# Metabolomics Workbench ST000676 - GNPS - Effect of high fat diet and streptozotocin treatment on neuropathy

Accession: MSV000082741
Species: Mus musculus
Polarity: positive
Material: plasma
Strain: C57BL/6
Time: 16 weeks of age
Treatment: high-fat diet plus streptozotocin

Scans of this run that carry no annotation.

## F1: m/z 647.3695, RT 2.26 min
high, >50%: m/z 553.2534, 647.3632
mid, 10-50%: m/z 546.3518
low, <10%: m/z 117.1042, 487.2768, 532.2759, 547.3606, 562.3144, 611.3110, 612.3986

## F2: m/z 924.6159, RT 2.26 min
high, >50%: m/z 377.3259, 394.3515, 546.3525
mid, 10-50%: m/z 195.1214, 570.2283, 864.5970, 924.6141
low, <10%: m/z 547.3562, 548.3610, 569.2300

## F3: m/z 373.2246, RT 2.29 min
high, >50%: m/z 264.2410, 338.2779, 356.2867
mid, 10-50%: m/z 245.2244, 246.2280, 263.2349, 295.1956, 355.2179
low, <10%: m/z 95.0869, 313.2050

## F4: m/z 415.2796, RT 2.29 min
high, >50%: m/z 295.1953
mid, 10-50%: m/z 119.0856, 355.2187, 415.2776
low, <10%: m/z 135.0788, 296.1933, 296.2037, 313.2013

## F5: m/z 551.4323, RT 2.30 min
high, >50%: m/z 295.1939, 534.2839, 551.4278
mid, 10-50%: m/z 119.0852, 184.0728, 507.3629
low, <10%: m/z 120.0893, 185.0729, 313.1967, 506.3581

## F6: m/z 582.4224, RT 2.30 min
high, >50%: m/z 524.3699
mid, 10-50%: m/z 184.0730, 582.4241
low, <10%: m/z 506.3603

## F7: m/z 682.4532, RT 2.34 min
high, >50%: m/z 554.3358, 622.3387
mid, 10-50%: m/z 104.1071, 554.8399, 682.4540
low, <10%: m/z 262.0804, 506.2956, 543.3462, 562.3177, 605.1993

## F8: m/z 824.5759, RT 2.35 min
high, >50%: m/z 546.3520, 824.5729
mid, 10-50%: m/z 465.2361, 487.2776
low, <10%: m/z 568.3386

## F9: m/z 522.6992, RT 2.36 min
high, >50%: m/z 184.0724
mid, 10-50%: m/z 124.9990, 504.3242, 504.3435
low, <10%: m/z 59.0643, 104.1057, 104.1122, 185.0737, 341.2956, 506.3646

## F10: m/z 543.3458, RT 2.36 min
high, >50%: m/z 543.3434
mid, 10-50%: m/z 506.3590
low, <10%: m/z 104.1077, 341.3062, 447.2170, 459.2183, 506.2965, 513.8088, 514.3133, 541.6174

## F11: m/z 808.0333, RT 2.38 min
high, >50%: m/z 546.3523
mid, 10-50%: m/z 487.2772, 547.3536, 808.0342

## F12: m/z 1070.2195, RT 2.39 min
high, >50%: m/z 546.3519, 547.3546, 1070.2142
mid, 10-50%: m/z 487.2774
low, <10%: m/z 488.2789, 1067.2961

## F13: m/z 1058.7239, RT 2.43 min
high, >50%: m/z 1047.7351, 1058.7208
mid, 10-50%: m/z 524.3705, 546.3514, 1048.7386
low, <10%: m/z 525.3730

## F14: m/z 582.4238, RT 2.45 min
high, >50%: m/z 524.3696
mid, 10-50%: m/z 184.0730, 582.4235
low, <10%: m/z 104.1077, 506.3603

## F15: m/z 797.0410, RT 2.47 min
high, >50%: m/z 524.3703, 546.3522
mid, 10-50%: m/z 487.2768, 797.0375
low, <10%: m/z 104.1072, 184.0730, 506.3593, 525.3755, 547.3553

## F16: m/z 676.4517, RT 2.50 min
high, >50%: m/z 616.1777, 676.4529
mid, 10-50%: m/z 184.0737
low, <10%: m/z 557.1696

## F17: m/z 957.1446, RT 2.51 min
high, >50%: m/z 617.1796, 957.1485
mid, 10-50%: m/z 546.3549, 616.1776, 674.2311, 675.2324, 816.0160
low, <10%: m/z 104.1084, 547.3493, 816.5133

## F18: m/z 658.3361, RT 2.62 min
high, >50%: m/z 641.3160
mid, 10-50%: m/z 585.2529, 617.1779, 639.3019, 658.3386
low, <10%: m/z 582.2421, 583.2320, 584.2509, 638.3128, 640.3242

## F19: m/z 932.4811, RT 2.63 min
high, >50%: m/z 637.3058, 654.3314
mid, 10-50%: m/z 932.4875
low, <10%: m/z 279.1600, 581.2435

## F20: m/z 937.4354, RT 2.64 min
high, >50%: m/z 659.2880, 937.4407
mid, 10-50%: m/z 301.1414
low, <10%: m/z 583.3835, 637.3059

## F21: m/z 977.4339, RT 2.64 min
high, >50%: m/z 659.2856, 977.4352
mid, 10-50%: m/z 660.2914
low, <10%: m/z 659.7858

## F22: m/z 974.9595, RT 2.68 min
high, >50%: m/z 637.3046, 659.2870, 974.9587
mid, 10-50%: m/z 581.2415, 638.3076, 654.3301, 660.2894
low, <10%: m/z 639.3135, 655.3335, 966.4460

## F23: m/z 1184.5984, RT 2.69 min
high, >50%: m/z 531.2737
mid, 10-50%: m/z 548.3008, 1184.5992
low, <10%: m/z 119.0852, 397.2005, 411.1792, 637.3048, 654.3309

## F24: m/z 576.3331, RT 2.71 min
high, >50%: m/z 531.2729, 576.3314
mid, 10-50%: m/z 119.0858, 184.0705, 263.1284
low, <10%: m/z 133.0624, 307.1189, 397.1955, 411.1818, 558.3877

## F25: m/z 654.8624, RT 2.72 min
high, >50%: m/z 638.3085
mid, 10-50%: m/z 581.2425, 582.2462, 637.3049
low, <10%: m/z 337.0245, 393.0875, 525.1802, 526.1843

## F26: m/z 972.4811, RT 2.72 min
high, >50%: m/z 637.3052
mid, 10-50%: m/z 581.2429, 638.3096, 654.3325, 972.4818
low, <10%: m/z 655.3311

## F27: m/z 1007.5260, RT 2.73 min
high, >50%: m/z 369.2965, 370.3037, 637.3060, 724.4086, 947.5220
mid, 10-50%: m/z 371.3029, 638.3168, 654.3293, 655.3311, 1007.5293

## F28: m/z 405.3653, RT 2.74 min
high, >50%: m/z 405.3696
mid, 10-50%: m/z 59.0625
low, <10%: m/z 175.1433, 287.1932, 298.9926, 323.2310, 364.1769, 364.2023, 388.1874, 388.3396

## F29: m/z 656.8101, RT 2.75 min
high, >50%: m/z 639.3114
mid, 10-50%: m/z 581.2445, 583.2493, 584.2526, 616.1777, 637.3048, 640.3141, 656.8119
low, <10%: m/z 527.1856, 582.2436

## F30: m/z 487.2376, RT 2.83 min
high, >50%: m/z 487.2368
mid, 10-50%: m/z 223.0523, 431.1714
low, <10%: m/z 209.0793, 241.0591, 243.1772, 271.2071, 279.1174, 301.1351, 375.1057

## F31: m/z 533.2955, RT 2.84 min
high, >50%: m/z 119.0856, 120.0893
mid, 10-50%: m/z 121.0924, 133.0637, 263.1278, 264.1308, 308.1221, 399.2066, 413.1880, 474.3043

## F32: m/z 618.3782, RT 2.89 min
high, >50%: m/z 88.1128
mid, 10-50%: m/z 531.2743, 559.1656, 560.3659
low, <10%: m/z 88.0760, 119.0868, 400.1766, 501.2899, 545.1667, 558.1722

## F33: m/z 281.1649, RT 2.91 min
high, >50%: m/z 149.0225, 150.0261, 151.0284
mid, 10-50%: m/z 207.0916, 281.1634
low, <10%: m/z 121.0273, 122.0317, 123.0355, 205.0835, 206.0907

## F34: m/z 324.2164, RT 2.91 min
high, >50%: m/z 149.0227
mid, 10-50%: m/z 101.0593, 205.0890, 231.1568, 262.9777, 271.2458, 279.1554, 289.1649
low, <10%: m/z 113.0516, 307.2388

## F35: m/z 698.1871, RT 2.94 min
high, >50%: m/z 638.1570
mid, 10-50%: m/z 594.1663, 656.1735
low, <10%: m/z 521.1331, 638.3023, 639.3399

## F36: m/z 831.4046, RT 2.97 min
high, >50%: m/z 553.2548
mid, 10-50%: m/z 831.4091
low, <10%: m/z 301.1398

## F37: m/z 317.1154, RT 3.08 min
high, >50%: m/z 317.1146
mid, 10-50%: m/z 256.9706
low, <10%: m/z 98.9744, 102.0933, 128.9507, 234.0837, 256.9573, 275.1323, 299.2255

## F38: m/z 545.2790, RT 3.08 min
high, >50%: m/z 435.1684, 545.2783
mid, 10-50%: m/z 183.0398, 229.0016
low, <10%: m/z 165.0311, 379.1056

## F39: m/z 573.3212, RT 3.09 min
high, >50%: m/z 161.1342
mid, 10-50%: m/z 133.1078, 263.1307, 278.9980, 397.1780, 397.2118, 411.1720, 453.2011, 520.4609, 556.3668

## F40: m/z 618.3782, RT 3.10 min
high, >50%: m/z 618.3750
mid, 10-50%: m/z 88.1125
low, <10%: m/z 88.0744, 161.1389, 263.1251, 411.1882, 435.1771, 531.2770, 558.1712, 559.1765

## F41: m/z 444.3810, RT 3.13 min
high, >50%: m/z 444.3767
mid, 10-50%: m/z 59.0628, 367.2614, 427.3056, 427.3713, 427.4065
low, <10%: m/z 185.1187, 323.2203, 409.2598, 427.3333

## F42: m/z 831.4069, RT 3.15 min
high, >50%: m/z 553.2553
mid, 10-50%: m/z 301.1382, 831.4041
low, <10%: m/z 184.0741, 707.1528, 771.4902, 813.5284, 813.5685, 814.3564, 814.3857

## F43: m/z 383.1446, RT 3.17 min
high, >50%: m/z 301.1392, 323.2242
low, <10%: m/z 324.2318, 341.2336, 365.2520

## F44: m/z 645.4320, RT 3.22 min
high, >50%: m/z 301.1408
mid, 10-50%: m/z 367.2759, 645.4329
low, <10%: m/z 301.0872, 367.2974, 585.4003

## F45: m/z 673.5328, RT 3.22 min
high, >50%: m/z 329.2429, 673.5361
mid, 10-50%: m/z 367.2817
low, <10%: m/z 389.2636, 613.4984

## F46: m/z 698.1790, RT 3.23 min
high, >50%: m/z 638.1577, 698.1730
mid, 10-50%: m/z 521.1505, 594.1675, 656.1616
low, <10%: m/z 352.3183, 353.3025, 521.1308, 638.2938, 638.3275

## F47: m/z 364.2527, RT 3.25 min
high, >50%: m/z 323.2253, 329.2944
mid, 10-50%: m/z 347.3064
low, <10%: m/z 253.2528, 254.2580, 255.2590, 327.2894, 328.2953, 341.2363, 364.2491

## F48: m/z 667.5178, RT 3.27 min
high, >50%: m/z 667.5196
mid, 10-50%: m/z 309.2087, 323.2240, 607.4919
low, <10%: m/z 301.1355, 341.2408, 383.2478

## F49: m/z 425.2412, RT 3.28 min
high, >50%: m/z 324.2288
mid, 10-50%: m/z 323.2247, 384.2516, 425.2430
low, <10%: m/z 80.9494, 342.2354, 343.1938, 367.2817, 383.2451, 384.2187

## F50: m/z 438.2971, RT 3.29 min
high, >50%: m/z 169.0245, 421.2708
mid, 10-50%: m/z 438.2985
low, <10%: m/z 113.0006, 338.1978, 378.1285, 397.0963, 397.2370, 397.2896, 403.3590

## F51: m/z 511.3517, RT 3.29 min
high, >50%: m/z 511.3528
mid, 10-50%: m/z 59.0624, 370.3443
low, <10%: m/z 184.0699, 293.1898, 325.2277, 476.2174, 476.2341, 494.2202, 494.2462

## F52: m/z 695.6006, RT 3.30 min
high, >50%: m/z 351.3087
mid, 10-50%: m/z 580.5402, 695.5934
low, <10%: m/z 59.0627, 329.2394, 350.3025, 367.2923, 516.3127, 635.4951, 636.1592

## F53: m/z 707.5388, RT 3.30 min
high, >50%: m/z 184.0710, 327.2918, 345.2991, 346.3056, 362.3236, 363.3254
mid, 10-50%: m/z 328.2943, 429.2273, 663.4728, 689.3744

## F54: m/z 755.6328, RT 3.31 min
high, >50%: m/z 329.2444, 411.2467
mid, 10-50%: m/z 219.1740, 695.5273, 755.6439
low, <10%: m/z 59.0621, 184.0763, 695.4807, 695.5135, 711.4967

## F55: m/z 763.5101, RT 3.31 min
high, >50%: m/z 616.1782
mid, 10-50%: m/z 184.0760, 653.5165, 703.4803, 704.4188, 705.4739, 705.5005, 727.5291
low, <10%: m/z 309.2082, 690.4594

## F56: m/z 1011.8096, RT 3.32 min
high, >50%: m/z 667.5144, 1011.8029
mid, 10-50%: m/z 951.7193
low, <10%: m/z 309.2125, 635.4974, 727.3857, 727.5391, 727.5620, 808.4975, 951.6292

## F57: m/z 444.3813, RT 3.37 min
high, >50%: m/z 444.3794
mid, 10-50%: m/z 59.0627, 324.2276
low, <10%: m/z 185.1185, 309.2124, 310.2123, 323.2221, 384.2522, 427.2375, 427.3777

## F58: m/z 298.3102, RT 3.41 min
high, >50%: m/z 298.3106
mid, 10-50%: m/z 150.0251, 151.0288, 281.1644
low, <10%: m/z 149.0229, 187.0002, 206.0899, 207.0926, 256.2636, 256.9637

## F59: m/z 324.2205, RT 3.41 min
high, >50%: m/z 324.2188
mid, 10-50%: m/z 149.0234, 205.0837, 279.1595
low, <10%: m/z 115.0871, 262.8884, 279.0975, 289.1602, 307.1591, 307.2237

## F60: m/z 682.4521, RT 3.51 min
high, >50%: m/z 682.4545
mid, 10-50%: m/z 119.0856, 531.2734, 622.1824, 665.3237, 665.3483
low, <10%: m/z 59.0626, 397.2075, 600.3879, 665.4841
